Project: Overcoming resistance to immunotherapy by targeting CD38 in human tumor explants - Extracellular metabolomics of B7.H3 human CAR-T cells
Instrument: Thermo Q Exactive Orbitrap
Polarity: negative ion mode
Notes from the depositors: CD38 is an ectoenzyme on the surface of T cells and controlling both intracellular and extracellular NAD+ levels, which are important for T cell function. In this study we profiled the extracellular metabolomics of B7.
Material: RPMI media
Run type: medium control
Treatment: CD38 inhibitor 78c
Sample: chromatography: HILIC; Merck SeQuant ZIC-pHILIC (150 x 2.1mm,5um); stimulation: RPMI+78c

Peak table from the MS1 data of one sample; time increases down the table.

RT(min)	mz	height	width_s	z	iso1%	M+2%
10.69	393.963	3.2e5	5	-	-	-
10.69	358.887	3.1e5	3	-	-	-
10.71	96.995	6.6e5	13	-	-	-
10.71	216.915	6.3e5	13	-	-	-
10.71	428.856	5.6e5	16	-	-	-
10.71	432.856	3.7e5	9	-	-	-
10.71	392.904	3.2e5	8	-	-	-
10.71	410.919	2.9e5	8	-	-	-
10.71	296.894	2.6e5	16	-	-	-
10.71	518.818	2.5e5	10	-	-	-
10.73	586.854	1.3e6	10	-	-	-
10.73	684.833	7.7e5	8	-	-	-
10.73	554.779	6.2e5	9	-	-	-
10.73	256.910	5.6e5	12	-	-	-
10.73	296.869	4.7e5	12	-	-	-
10.73	139.980	3.2e5	14	-	-	-
10.73	167.046	2.8e5	29	-	-	-
10.73	706.814	2.3e5	12	-	-	-
10.75	488.876	2.1e6	12	-	-	-
10.75	132.946	2.1e6	12	-	-	-
10.75	316.868	1.8e6	9	-	-	-
10.75	412.869	1.7e6	10	1	12	-
10.75	140.976	1.5e6	13	-	-	-
10.75	198.917	1.5e6	19	-	-	-
10.75	510.860	1.2e6	14	-	-	-
10.75	474.812	1.1e6	8	-	-	-
10.75	652.756	9.7e5	8	-	-	-
10.75	496.862	9.4e5	16	-	-	-
10.75	397.889	8.6e5	15	-	-	-
10.75	255.912	7.1e5	10	-	-	-
10.75	782.810	6.2e5	8	-	-	-
10.75	300.909	6.2e5	12	-	-	-
10.75	156.936	5.7e5	12	-	-	-
10.75	538.817	5.6e5	13	-	-	-
10.75	202.932	4.8e5	12	-	-	-
10.75	280.909	4.3e5	14	-	-	-
10.75	308.057	3.7e5	16	-	-	-
10.75	154.998	2.8e5	13	-	-	-
10.75	378.886	2.8e5	13	-	-	-
10.75	495.866	2.5e5	15	-	-	-
10.75	236.056	2.4e5	9	-	-	-
10.75	316.909	2.4e5	12	-	-	-
10.77	610.801	2.1e6	16	-	-	-
10.77	394.846	1.4e6	9	-	-	-
10.77	134.943	7.9e5	12	-	-	-
10.77	732.724	7.8e5	8	-	-	-
10.77	175.946	7.1e5	14	-	-	-
10.77	330.879	6.4e5	13	-	-	-
10.77	232.902	6.3e5	13	-	-	-
10.77	276.885	4.9e5	8	-	-	-
10.77	91.022	4.9e5	509	-	-	-
10.77	618.787	4.5e5	10	-	-	-
10.77	80.963	4.0e5	9	-	-	-
10.77	510.843	3.9e5	5	-	-	-
10.77	298.858	3.7e5	8	-	-	-
10.77	572.789	3.5e5	8	-	-	-
10.77	144.030	3.1e5	9	-	-	-
10.77	376.835	2.7e5	7	-	-	-
10.77	191.015	2.4e5	9	-	-	-
10.77	154.014	2.3e5	36	-	-	-
10.79	314.880	1.7e6	12	-	-	-
10.79	360.875	8.6e5	10	-	-	-
10.79	534.803	6.4e5	17	-	-	-
10.79	436.827	6.2e5	13	-	-	-
10.79	96.943	6.1e5	9	-	-	-
10.79	458.852	5.5e5	20	-	-	-
10.79	608.835	5.4e5	15	-	-	-
10.79	634.746	4.9e5	9	-	-	-
10.79	237.902	3.6e5	10	-	-	-
10.79	238.899	3.4e5	9	-	-	-
10.79	438.852	3.2e5	12	-	-	-
10.79	401.069	3.2e5	12	-	-	-
10.79	256.917	2.9e5	13	-	-	-
10.79	259.022	2.9e5	14	-	-	-
10.79	325.874	2.6e5	6	-	-	-
10.79	312.093	2.6e5	9	-	-	-
10.79	220.942	2.4e5	13	-	-	-
10.81	96.966	2.1e6	9	-	-	-
10.81	172.025	1.8e6	13	-	-	-
10.81	96.973	1.6e6	12	-	-	-
10.81	86.025	1.1e6	17	-	-	-
10.81	103.003	1.0e6	14	-	-	-
10.81	175.025	9.9e5	19	-	-	-
10.81	136.962	5.3e5	25	-	-	-
10.81	96.996	4.9e5	7	-	-	-
10.81	358.887	3.4e5	14	-	-	-
10.81	96.960	2.9e5	10	-	-	-
10.81	395.843	2.8e5	9	-	-	-
10.81	206.067	2.7e5	9	-	-	-
10.83	126.019	4.2e5	21	-	-	-
10.84	88.988	9.0e5	30	-	-	-
10.84	132.030	7.7e5	27	-	-	-
10.84	131.046	7.3e5	37	-	-	-
10.84	234.913	6.6e5	27	-	-	-
10.84	236.041	6.0e5	10	-	-	-
10.84	252.924	6.0e5	27	-	-	-
10.84	371.025	4.2e5	20	-	-	-
10.84	170.046	3.3e5	20	-	-	-
10.84	632.783	2.8e5	14	-	-	-
10.84	96.960	2.6e5	14	-	-	-
10.86	409.043	2.1e6	7	-	-	-
10.86	427.053	1.2e6	5	-	-	-
10.86	179.046	5.1e5	8	-	-	-
10.86	408.046	4.6e5	8	-	-	-
10.86	364.071	3.8e5	12	-	-	-
10.86	181.071	3.7e5	30	-	-	-
10.86	230.991	3.6e5	5	-	-	-
10.86	333.059	3.6e5	10	-	-	-
10.86	112.999	2.8e5	39	-	-	-
10.86	363.037	2.6e5	17	-	-	-
10.86	260.909	2.4e5	20	-	-	-
10.88	143.035	2.0e6	53	-	-	-
10.88	131.035	1.8e6	92	-	-	-
10.88	274.980	1.1e6	13	-	-	-
10.88	291.083	1.1e6	13	-	-	-
10.88	146.046	1.0e6	29	-	-	-
10.88	206.030	7.5e5	12	-	-	-
10.88	376.020	7.3e5	8	-	-	-
10.88	337.088	6.5e5	23	-	-	-
10.88	221.060	6.1e5	9	-	-	-
10.88	189.004	4.4e5	10	-	-	-
10.88	274.025	3.8e5	6	-	-	-
10.88	217.029	3.3e5	9	-	-	-
10.88	261.024	2.5e5	25	-	-	-
10.90	395.027	2.3e6	9	1	16	-
10.90	363.001	1.5e6	8	-	-	-
10.90	275.021	1.2e6	7	-	-	-
10.90	333.027	1.1e6	8	-	-	-
10.90	351.037	1.1e6	8	-	-	-
10.90	349.021	9.5e5	9	-	-	-
10.90	215.032	9.0e5	12	-	-	-
10.90	281.970	7.7e5	7	-	-	-
10.90	318.015	6.9e5	7	-	-	-
10.90	238.976	6.7e5	9	-	-	-
10.90	205.052	6.7e5	10	-	-	-
10.90	193.035	6.7e5	20	-	-	-
10.90	142.014	4.6e5	14	-	-	-
10.90	532.841	3.1e5	9	-	-	-
10.90	221.012	3.1e5	12	-	-	-
10.90	348.025	2.9e5	7	-	-	-
10.90	410.954	2.5e5	5	-	-	-
10.90	350.041	2.5e5	8	-	-	-
10.92	363.068	2.5e6	13	-	-	-
10.92	461.044	2.3e6	9	1	14	7
10.92	279.072	1.5e6	12	1	13	-
10.92	243.062	1.3e6	10	1	11	-
10.92	443.034	1.1e6	9	-	-	-
10.92	159.030	8.5e5	22	-	-	-
10.92	429.024	8.3e5	7	-	-	-
10.92	299.014	7.7e5	12	-	-	-
10.92	285.018	7.3e5	13	-	-	-
10.92	394.031	5.8e5	8	-	-	-
10.92	323.061	5.6e5	19	-	-	-
10.92	380.943	4.2e5	9	-	-	-
10.92	362.005	3.8e5	8	-	-	-
10.92	441.069	3.4e5	8	-	-	-
10.92	305.032	3.4e5	8	-	-	-
10.92	135.945	3.4e5	13	-	-	-
10.92	332.030	3.2e5	8	-	-	-
10.92	434.864	3.2e5	12	-	-	-
10.92	259.045	3.0e5	14	-	-	-
10.92	143.107	3.0e5	457	-	-	-
10.92	170.997	3.0e5	12	-	-	-
10.92	316.954	2.9e5	10	-	-	-
10.92	451.020	2.7e5	8	-	-	-
10.92	226.002	2.6e5	6	-	-	-
10.92	630.819	2.6e5	8	-	-	-
10.92	237.980	2.3e5	7	-	-	-
10.92	225.061	2.3e5	13	-	-	-
10.94	273.072	2.4e6	12	1	13	-
10.94	364.057	1.8e6	8	-	-	-
10.94	321.063	1.2e6	7	-	-	-
10.94	200.986	1.1e6	10	-	-	-
10.94	141.019	9.7e5	21	-	-	-
10.94	201.037	4.8e5	8	-	-	-
10.94	196.894	4.5e5	13	-	-	-
10.94	283.029	4.1e5	13	-	-	-
10.94	511.110	3.2e5	7	-	-	-
10.94	187.024	3.2e5	14	-	-	-
10.94	396.903	3.1e5	10	-	-	-
10.94	407.083	2.8e5	18	-	-	-
10.94	321.026	2.6e5	31	-	-	-
10.94	454.838	2.6e5	21	-	-	-
10.94	320.067	2.5e5	7	-	-	-
10.94	121.040	2.4e5	28	-	-	-
10.96	170.993	8.0e5	13	-	-	-
10.96	379.068	7.6e5	9	-	-	-
10.96	397.079	7.4e5	7	-	-	-
10.96	98.025	6.7e5	96	-	-	-
10.96	293.068	3.4e5	7	-	-	-
10.96	213.051	3.1e5	10	-	-	-
10.96	523.069	2.6e5	8	-	-	-
10.96	298.926	2.4e5	8	-	-	-
10.98	140.983	8.8e5	10	-	-	-
10.98	360.944	4.2e5	9	-	-	-
10.98	230.996	3.5e5	9	-	-	-
10.98	213.040	2.9e5	12	-	-	-
10.98	261.061	2.8e5	15	-	-	-
11.00	261.007	2.1e6	9	1	10	-
11.00	218.030	8.2e5	13	-	-	-
